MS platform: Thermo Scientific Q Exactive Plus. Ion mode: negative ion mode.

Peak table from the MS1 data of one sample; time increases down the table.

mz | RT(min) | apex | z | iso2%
250.0334 | 7.02 | 4.1e5 | 1 | -
454.0813 | 7.04 | 1.5e5 | 1 | -
530.2291 | 7.04 | 1.1e5 | 1 | -
146.9660 | 7.04 | 5.7e5 | - | -
123.0452 | 7.04 | 1.5e5 | - | -
461.1852 | 7.04 | 1.0e5 | - | -
549.1615 | 7.07 | 1.7e5 | 1 | -
261.1345 | 7.08 | 4.2e5 | 1 | -
310.9861 | 7.08 | 2.3e5 | 1 | 24
299.1137 | 7.08 | 1.5e5 | 1 | -
439.0511 | 7.08 | 1.0e5 | 1 | -
233.0432 | 7.08 | 1.0e6 | 1 | -
311.0775 | 7.08 | 2.6e5 | 1 | -
431.0433 | 7.08 | 2.5e5 | 1 | 17
363.1451 | 7.08 | 2.4e5 | - | -
225.1133 | 7.08 | 1.8e5 | 1 | -
183.0664 | 7.08 | 1.6e5 | 1 | -
249.0803 | 7.08 | 1.6e5 | - | -
84.0090 | 7.08 | 1.5e5 | - | -
165.2806 | 7.08 | 1.3e5 | - | -
448.0333 | 7.08 | 1.1e5 | - | -
318.9938 | 7.08 | 1.0e5 | - | -
597.1462 | 7.09 | 4.5e5 | 1 | -
106.0423 | 7.09 | 2.2e5 | - | -
551.1008 | 7.09 | 2.2e5 | 1 | 26
463.0883 | 7.09 | 2.0e5 | 1 | -
187.0376 | 7.09 | 1.6e5 | - | -
87.0088 | 7.09 | 1.4e5 | - | -
164.8295 | 7.09 | 1.3e5 | - | -
355.9838 | 7.09 | 1.2e5 | - | -
446.1126 | 7.09 | 1.2e5 | - | -
476.0413 | 7.09 | 1.2e5 | 1 | -
351.9892 | 7.09 | 1.0e5 | 1 | -
225.0768 | 7.11 | 3.8e5 | 1 | -
456.2139 | 7.12 | 9.4e4 | 1 | -
567.1354 | 7.12 | 4.7e5 | 1 | 7
346.1506 | 7.12 | 2.9e5 | 1 | -
283.1551 | 7.13 | 5.6e5 | 1 | -
206.0824 | 7.14 | 2.8e5 | 1 | -
377.1243 | 7.14 | 1.8e5 | 1 | -
573.2764 | 7.14 | 1.2e5 | 1 | -
163.0403 | 7.15 | 9.7e4 | - | -
203.1291 | 7.16 | 1.7e5 | 1 | -
229.1083 | 7.16 | 1.6e5 | 1 | -
413.0913 | 7.16 | 1.4e5 | 1 | -
347.1252 | 7.17 | 1.2e5 | 1 | -
197.0457 | 7.18 | 2.1e5 | 1 | -
334.1775 | 7.19 | 1.1e5 | 1 | -
537.1254 | 7.20 | 2.3e5 | 1 | 6
431.2223 | 7.22 | 6.1e5 | 1 | 4
635.3498 | 7.22 | 4.4e5 | 1 | 8
652.3400 | 7.22 | 1.6e5 | 1 | -
288.1278 | 7.22 | 1.3e5 | - | -
391.1403 | 7.22 | 1.2e5 | 1 | -
175.0977 | 7.22 | 1.2e5 | 1 | -
649.3291 | 7.24 | 3.8e5 | 1 | 8
253.0721 | 7.24 | 3.7e5 | 1 | -
389.1246 | 7.24 | 1.4e5 | 1 | -
393.0652 | 7.25 | 6.0e5 | 1 | 4
468.2464 | 7.25 | 3.2e5 | 1 | -
301.0719 | 7.28 | 1.8e5 | 1 | -
273.1346 | 7.29 | 2.3e5 | 1 | -
362.1645 | 7.29 | 1.1e5 | 1 | -
262.0701 | 7.29 | 9.7e4 | 2 | -
245.0933 | 7.30 | 3.6e5 | 1 | -
198.1137 | 7.30 | 9.3e4 | 1 | -
627.2995 | 7.30 | 9.3e4 | 1 | -
223.0614 | 7.31 | 2.2e5 | 1 | -
203.1292 | 7.31 | 1.8e5 | 1 | -
427.2337 | 7.31 | 1.4e5 | 1 | -
274.1299 | 7.31 | 1.3e5 | 1 | -
305.1509 | 7.32 | 2.1e5 | 1 | -
171.0664 | 7.33 | 1.7e5 | 1 | -
361.2234 | 7.34 | 2.9e5 | 1 | -
379.1401 | 7.34 | 2.8e5 | 1 | -
567.1357 | 7.34 | 1.5e5 | 1 | -
253.0509 | 7.34 | 1.1e5 | 1 | -
333.1347 | 7.34 | 1.0e5 | 1 | -
396.1301 | 7.34 | 1.0e5 | 1 | -
167.0714 | 7.34 | 1.0e5 | - | -
603.3236 | 7.35 | 8.9e5 | 1 | 7
447.1511 | 7.36 | 2.5e5 | 1 | -
323.0675 | 7.36 | 1.0e5 | 1 | -
228.0880 | 7.37 | 1.2e5 | - | -
617.3025 | 7.37 | 9.7e4 | 1 | -
572.1987 | 7.38 | 1.4e5 | 1 | 7
455.2230 | 7.38 | 1.0e5 | 1 | -
509.2030 | 7.39 | 3.6e5 | 1 | 5
146.9660 | 7.40 | 4.3e5 | - | -
413.0915 | 7.40 | 1.9e5 | 1 | -
385.0932 | 7.40 | 1.1e5 | 1 | -
347.1140 | 7.41 | 1.3e5 | 1 | -
679.3758 | 7.42 | 8.1e5 | 1 | 9
236.0930 | 7.42 | 3.2e5 | 1 | -
696.3662 | 7.42 | 1.7e5 | 1 | 9
537.1251 | 7.43 | 1.1e5 | 1 | -
693.3550 | 7.44 | 4.4e5 | 1 | 9
303.0512 | 7.44 | 1.3e5 | 1 | -
334.1773 | 7.46 | 1.2e5 | 1 | -
287.1501 | 7.46 | 1.1e5 | 1 | -
209.0456 | 7.47 | 1.6e5 | 1 | -
391.1400 | 7.47 | 1.3e5 | 1 | -
384.1963 | 7.47 | 1.1e5 | 1 | -
303.9916 | 7.47 | 1.0e5 | - | -
409.1406 | 7.48 | 8.9e5 | 1 | 5
272.0542 | 7.48 | 5.5e5 | 1 | -
289.0443 | 7.48 | 4.2e5 | 1 | -
431.1225 | 7.48 | 2.9e5 | 1 | -
158.0612 | 7.48 | 2.3e5 | - | -
348.9892 | 7.48 | 1.1e5 | - | -
345.0617 | 7.48 | 9.8e4 | 1 | -
205.0647 | 7.48 | 9.4e4 | - | -
163.0402 | 7.49 | 1.2e5 | - | -
262.1120 | 7.50 | 1.6e5 | 1 | -
146.9660 | 7.52 | 4.6e5 | - | -
433.0777 | 7.53 | 1.5e5 | 1 | -
425.0915 | 7.53 | 1.1e5 | 1 | -
333.0077 | 7.54 | 3.7e5 | 1 | -
245.0934 | 7.54 | 3.1e5 | 1 | -
203.1292 | 7.54 | 2.7e5 | 1 | -
647.3497 | 7.55 | 8.7e5 | 1 | 8
317.1146 | 7.55 | 2.1e5 | 1 | -
267.0514 | 7.55 | 1.6e5 | 1 | -
305.1510 | 7.56 | 3.9e5 | 1 | -
382.1333 | 7.57 | 1.0e5 | 1 | -
209.0822 | 7.58 | 3.6e5 | 1 | -
193.0508 | 7.58 | 1.2e5 | - | -
361.1298 | 7.59 | 3.9e5 | 1 | -
286.1663 | 7.59 | 2.5e5 | 1 | -
597.1467 | 7.59 | 1.3e5 | 1 | -
723.4023 | 7.60 | 8.9e5 | 1 | 10
241.1085 | 7.60 | 4.6e5 | 1 | -
273.1712 | 7.60 | 1.5e5 | 1 | -
349.2024 | 7.60 | 1.3e5 | 1 | -
463.0887 | 7.60 | 1.3e5 | 1 | -
509.2033 | 7.60 | 9.8e4 | 1 | -
273.0078 | 7.62 | 3.1e5 | 1 | 5
740.3927 | 7.62 | 1.7e5 | 1 | -
363.0725 | 7.63 | 4.7e5 | 1 | -
737.3817 | 7.64 | 3.8e5 | 1 | 9
259.1190 | 7.65 | 1.6e5 | 1 | -
112.9856 | 7.66 | 8.6e5 | - | -
389.1517 | 7.66 | 3.4e5 | 2 | -
567.1359 | 7.66 | 1.2e5 | 1 | -
447.2061 | 7.66 | 3.2e5 | 1 | 4
237.0408 | 7.67 | 1.4e5 | - | -
311.0565 | 7.67 | 1.0e5 | 1 | -
146.9661 | 7.68 | 5.1e5 | - | -
427.2340 | 7.68 | 4.3e5 | 1 | -
444.2241 | 7.68 | 1.2e5 | - | -
215.0929 | 7.70 | 1.3e5 | - | -
285.1711 | 7.70 | 1.0e5 | 1 | -
297.0982 | 7.71 | 4.1e5 | 1 | -
167.0352 | 7.71 | 1.3e5 | 1 | -
262.0705 | 7.71 | 1.6e5 | 2 | -
537.1255 | 7.71 | 9.6e4 | 1 | -
275.1042 | 7.72 | 1.8e5 | 1 | -
691.3761 | 7.74 | 7.2e5 | 1 | 9
379.0973 | 7.74 | 3.7e5 | 1 | 4
324.1205 | 7.74 | 2.0e5 | 1 | -
363.0185 | 7.74 | 1.4e5 | 1 | -
335.1617 | 7.74 | 4.8e5 | 1 | -
229.1084 | 7.74 | 1.4e5 | 1 | -
252.0993 | 7.76 | 1.5e5 | 1 | -
249.0805 | 7.77 | 4.8e5 | 1 | 5
261.0624 | 7.78 | 9.8e4 | 2 | -
507.1147 | 7.79 | 4.0e5 | 1 | 6
784.4416 | 7.79 | 1.4e5 | 1 | 12
510.0893 | 7.79 | 4.0e5 | 1 | 5
514.2847 | 7.79 | 1.9e5 | 1 | -
451.1037 | 7.79 | 1.2e5 | 1 | -
361.1298 | 7.80 | 1.0e5 | 1 | -
319.1302 | 7.81 | 3.0e5 | 1 | -
333.1348 | 7.82 | 3.9e5 | 1 | -
781.4305 | 7.82 | 3.0e5 | 1 | 12
396.1302 | 7.82 | 1.2e5 | 1 | -
207.0301 | 7.82 | 9.6e4 | - | -
310.1299 | 7.83 | 1.0e5 | 1 | -
422.1757 | 7.84 | 7.0e5 | 1 | 4
146.9660 | 7.86 | 5.1e5 | - | -
343.1400 | 7.86 | 2.7e5 | 1 | -
393.0653 | 7.86 | 1.3e5 | 1 | -
345.1346 | 7.87 | 3.9e5 | 1 | -
347.1138 | 7.87 | 3.4e5 | 1 | -
315.1241 | 7.87 | 2.3e5 | 1 | -
503.2800 | 7.87 | 2.0e5 | 1 | -
391.1402 | 7.87 | 1.4e5 | 1 | -
239.1291 | 7.87 | 1.4e5 | 1 | -
408.1302 | 7.87 | 9.5e4 | 1 | -
349.0026 | 7.87 | 9.5e4 | 1 | -
367.2128 | 7.88 | 1.4e5 | 1 | -
530.2796 | 7.89 | 1.6e5 | 1 | -
409.1871 | 7.89 | 1.0e5 | 1 | -
249.0804 | 7.90 | 5.2e5 | 1 | -
445.1903 | 7.90 | 3.2e5 | 1 | -
289.1658 | 7.91 | 5.8e5 | 1 | -
271.1917 | 7.91 | 4.1e5 | 1 | -
381.1015 | 7.91 | 2.9e5 | 1 | -
209.0457 | 7.91 | 2.0e5 | 1 | -
735.4020 | 7.92 | 6.1e5 | 1 | 9
447.2059 | 7.93 | 9.5e5 | 1 | 5
231.1239 | 7.93 | 7.3e5 | 1 | -
656.2972 | 7.93 | 4.0e5 | 2 | -
567.3149 | 7.94 | 1.8e5 | 1 | -
294.1349 | 7.94 | 1.1e5 | 1 | -
370.1330 | 7.95 | 1.3e5 | 1 | -
305.1508 | 7.95 | 1.2e5 | 1 | -
487.2372 | 7.95 | 1.2e5 | 1 | -
197.1184 | 7.95 | 2.1e5 | 1 | -
828.4687 | 7.95 | 1.6e5 | 1 | 11
422.1756 | 7.96 | 7.2e5 | 1 | 4
245.5649 | 7.96 | 1.9e5 | 2 | -
359.1138 | 7.97 | 5.1e5 | 1 | 3
551.2137 | 7.97 | 3.3e5 | 1 | -
350.1458 | 7.98 | 1.2e5 | 1 | -
310.1296 | 7.98 | 1.1e5 | 1 | -
317.1970 | 7.98 | 9.4e4 | 1 | -
825.4578 | 7.99 | 3.1e5 | 1 | 12
317.1144 | 7.99 | 9.9e4 | 1 | -
485.1669 | 8.03 | 1.6e5 | 1 | -
112.9856 | 8.03 | 9.5e5 | - | -
433.2379 | 8.03 | 1.1e5 | 1 | -
237.0622 | 8.04 | 6.6e5 | 1 | 6
300.0579 | 8.04 | 1.0e5 | - | -
229.1447 | 8.05 | 3.5e5 | 1 | -
197.0822 | 8.05 | 1.1e5 | 1 | -
415.1362 | 8.06 | 1.3e5 | 1 | -
167.0715 | 8.07 | 4.3e5 | 1 | -
341.1244 | 8.07 | 4.0e5 | 1 | -
275.1868 | 8.07 | 1.2e5 | 1 | -
387.1300 | 8.08 | 1.1e5 | 1 | -
639.1568 | 8.08 | 1.0e5 | 1 | 9
779.4514 | 8.09 | 5.4e5 | 1 | 10
241.8992 | 8.10 | 1.0e5 | - | -
279.1241 | 8.11 | 2.5e5 | 1 | -
872.5220 | 8.11 | 1.5e5 | 1 | 10
146.9661 | 8.12 | 5.1e5 | - | -
145.0871 | 8.12 | 2.0e5 | 1 | -
445.1904 | 8.13 | 7.5e5 | 1 | -
609.1465 | 8.13 | 2.2e5 | 1 | 7
157.0871 | 8.13 | 1.7e5 | 1 | -
359.1255 | 8.14 | 1.7e5 | 1 | -
146.9661 | 8.15 | 5.8e5 | - | -
869.5109 | 8.15 | 2.8e5 | 1 | 13
319.1302 | 8.16 | 3.3e5 | 1 | -
269.0459 | 8.16 | 1.9e5 | 1 | -
389.0915 | 8.16 | 1.6e5 | 1 | -
433.2379 | 8.17 | 1.2e5 | 1 | -
295.6094 | 8.17 | 1.0e5 | 2 | -
306.1384 | 8.18 | 1.2e5 | 1 | -
359.1140 | 8.21 | 3.7e5 | 1 | -
579.1358 | 8.21 | 1.5e5 | 1 | -
112.9856 | 8.23 | 9.9e5 | - | -
214.8802 | 8.23 | 2.2e5 | - | -
331.0462 | 8.23 | 1.8e5 | 1 | -
823.4786 | 8.23 | 4.5e5 | 1 | 12
209.0797 | 8.23 | 3.0e5 | 1 | -
663.2674 | 8.23 | 1.7e5 | 1 | 7
125.0972 | 8.23 | 1.3e5 | - | -
252.5729 | 8.25 | 4.1e5 | 2 | -
146.9660 | 8.25 | 5.6e5 | - | -
916.5505 | 8.25 | 1.3e5 | 1 | 15
303.1352 | 8.26 | 3.3e5 | 1 | 4
335.1615 | 8.27 | 5.0e5 | 1 | 3
259.1454 | 8.27 | 1.1e5 | 1 | -
361.1296 | 8.28 | 5.9e5 | 1 | -
609.1465 | 8.28 | 2.9e5 | 1 | 7
477.2642 | 8.28 | 2.5e5 | 1 | -
605.2984 | 8.28 | 1.0e5 | 1 | -
461.1853 | 8.29 | 8.9e5 | 1 | 3
477.1040 | 8.29 | 4.0e5 | 1 | 5
230.0892 | 8.29 | 1.2e5 | 2 | -
913.5394 | 8.30 | 2.6e5 | 1 | 13
529.3385 | 8.30 | 1.3e5 | 1 | -
273.1710 | 8.32 | 6.4e5 | 1 | -
239.1291 | 8.32 | 1.5e5 | 1 | -
431.2110 | 8.32 | 1.4e5 | 1 | -
331.1190 | 8.32 | 1.2e5 | 1 | -
203.1291 | 8.33 | 5.6e5 | 1 | -
513.2343 | 8.33 | 2.8e5 | 1 | 5
503.2799 | 8.33 | 2.6e5 | 1 | -
355.1037 | 8.33 | 2.2e5 | 1 | -
677.3027 | 8.33 | 1.5e5 | - | -
245.1395 | 8.34 | 6.9e5 | 1 | -
317.0304 | 8.36 | 4.7e5 | 1 | -
269.0457 | 8.36 | 8.7e5 | 1 | -
385.1505 | 8.36 | 4.3e5 | 1 | -
146.9660 | 8.37 | 5.7e5 | - | -
253.0649 | 8.37 | 2.1e5 | 2 | -
575.2709 | 8.37 | 1.3e5 | 2 | -
867.5310 | 8.38 | 3.7e5 | 1 | 12
400.1436 | 8.39 | 1.4e5 | 1 | -
943.5698 | 8.40 | 1.1e6 | 1 | 15
112.9856 | 8.40 | 9.5e5 | - | -
431.1560 | 8.40 | 1.8e5 | 1 | -
960.5609 | 8.40 | 9.7e4 | 1 | 19
579.1357 | 8.40 | 2.2e5 | 1 | 9
347.2077 | 8.40 | 2.0e5 | 1 | -
306.1197 | 8.40 | 1.1e5 | 1 | -
343.2128 | 8.42 | 3.4e5 | 1 | -
209.0950 | 8.42 | 1.1e5 | - | -
957.5500 | 8.43 | 2.1e5 | 1 | 16
417.1592 | 8.44 | 1.8e5 | 1 | -
545.2586 | 8.44 | 1.4e5 | 1 | -
528.2678 | 8.44 | 9.9e4 | 1 | -
146.9661 | 8.45 | 5.9e5 | - | -
501.2644 | 8.46 | 4.0e5 | 1 | -
137.0245 | 8.47 | 1.3e5 | - | -
146.9660 | 8.48 | 6.7e5 | - | -
273.1710 | 8.48 | 6.8e5 | 1 | 2
236.0389 | 8.48 | 3.5e5 | 1 | 5
280.0287 | 8.48 | 1.7e5 | 1 | -
381.1921 | 8.51 | 3.2e5 | 1 | -
987.5982 | 8.52 | 9.9e5 | 1 | 15
677.3034 | 8.52 | 5.7e5 | 2 | -
911.5601 | 8.52 | 3.0e5 | 1 | 16
473.1669 | 8.52 | 1.3e5 | 1 | -
352.1546 | 8.52 | 1.2e5 | 2 | -
414.1231 | 8.53 | 5.1e5 | 1 | 3
1105.5659 | 8.54 | 1.5e5 | 1 | 18
349.0026 | 8.55 | 3.1e5 | 1 | 4
231.1240 | 8.55 | 2.1e5 | 1 | -
1001.5782 | 8.57 | 1.9e5 | 1 | 17
335.0599 | 8.57 | 1.1e5 | 1 | -
527.1927 | 8.57 | 1.0e5 | 1 | -
461.1093 | 8.58 | 1.1e5 | 1 | -
146.9661 | 8.59 | 6.3e5 | - | -
459.1697 | 8.59 | 3.2e5 | 1 | -
229.0813 | 8.59 | 1.2e5 | 2 | -
193.0508 | 8.61 | 2.1e5 | 1 | -
541.2082 | 8.61 | 1.7e5 | 1 | -
429.1768 | 8.61 | 3.8e5 | 1 | -
364.1803 | 8.61 | 2.1e5 | 1 | -
491.1198 | 8.61 | 2.1e5 | 1 | -
399.1298 | 8.61 | 2.1e5 | 1 | -
466.2348 | 8.61 | 1.8e5 | 1 | -
523.2187 | 8.62 | 1.4e5 | 1 | -
377.0814 | 8.63 | 7.5e5 | 1 | 4
443.1749 | 8.64 | 3.4e5 | 1 | -
387.1089 | 8.64 | 3.2e5 | 1 | -
334.1333 | 8.64 | 2.8e5 | 1 | 3
1031.6261 | 8.65 | 9.2e5 | 1 | 16
146.9660 | 8.65 | 6.3e5 | - | -
475.1823 | 8.65 | 3.1e5 | 1 | -
955.5706 | 8.65 | 2.6e5 | 1 | 13
677.3046 | 8.65 | 2.4e5 | 2 | -
466.2924 | 8.65 | 2.3e5 | 1 | -
267.1605 | 8.67 | 3.2e5 | 1 | -
343.0859 | 8.67 | 2.8e5 | 1 | -
197.0821 | 8.68 | 8.6e5 | 1 | -
153.0922 | 8.68 | 3.8e5 | 1 | -
255.1142 | 8.68 | 3.3e5 | 1 | -
729.3278 | 8.68 | 1.9e5 | 1 | -
241.1084 | 8.68 | 1.8e5 | 1 | -
815.4158 | 8.69 | 3.2e5 | 1 | 13
1045.6057 | 8.69 | 1.6e5 | 1 | 17
413.2004 | 8.70 | 7.8e5 | 1 | 3
271.1918 | 8.70 | 1.5e5 | 1 | -
699.3532 | 8.71 | 2.1e5 | 1 | -
397.2232 | 8.72 | 1.3e5 | 1 | -
365.1969 | 8.74 | 9.7e4 | 1 | -
380.1463 | 8.75 | 3.4e5 | 1 | -
466.2346 | 8.75 | 2.4e5 | 1 | -
1075.6330 | 8.76 | 8.8e5 | 1 | 19
288.1276 | 8.76 | 2.5e5 | 1 | -
345.2283 | 8.76 | 1.4e5 | 1 | -
375.0656 | 8.76 | 1.1e5 | 1 | -
999.5980 | 8.77 | 2.4e5 | 1 | 16
319.1664 | 8.77 | 1.7e5 | 1 | -
365.1718 | 8.77 | 1.0e5 | 1 | 10
466.2921 | 8.78 | 2.9e5 | 1 | 4
257.1661 | 8.78 | 1.1e5 | 1 | -
257.1397 | 8.79 | 9.5e4 | 1 | -
146.9660 | 8.80 | 6.3e5 | - | -
459.1696 | 8.80 | 5.0e5 | 1 | 3
385.0930 | 8.80 | 2.2e5 | 1 | -
426.1957 | 8.80 | 1.7e5 | 1 | -
229.0812 | 8.80 | 1.5e5 | 2 | -
445.1902 | 8.81 | 2.5e5 | 1 | -
1089.6129 | 8.81 | 1.4e5 | 1 | -
493.2080 | 8.81 | 1.1e5 | 1 | -
352.1766 | 8.83 | 1.5e5 | 1 | -
473.2029 | 8.83 | 3.4e5 | 1 | 5
257.1298 | 8.84 | 9.3e5 | 1 | -
514.2844 | 8.84 | 7.9e5 | 1 | 3
155.1079 | 8.84 | 3.0e5 | 1 | -
391.1401 | 8.84 | 2.5e5 | 1 | -
331.1303 | 8.84 | 2.3e5 | 1 | -
443.1562 | 8.84 | 1.8e5 | 1 | -
436.2375 | 8.84 | 1.6e5 | 1 | -
221.0796 | 8.84 | 1.4e5 | 1 | -
255.1141 | 8.84 | 1.2e5 | 1 | -
301.1196 | 8.84 | 1.0e5 | 1 | -
765.3576 | 8.85 | 2.9e5 | 1 | 13
146.9660 | 8.87 | 6.0e5 | - | -
677.3029 | 8.87 | 1.4e5 | 2 | -
1119.6607 | 8.87 | 7.6e5 | 1 | 19
519.2086 | 8.87 | 5.0e5 | 1 | 6
482.2874 | 8.87 | 2.0e5 | 1 | 5
391.1797 | 8.87 | 1.5e5 | 1 | -
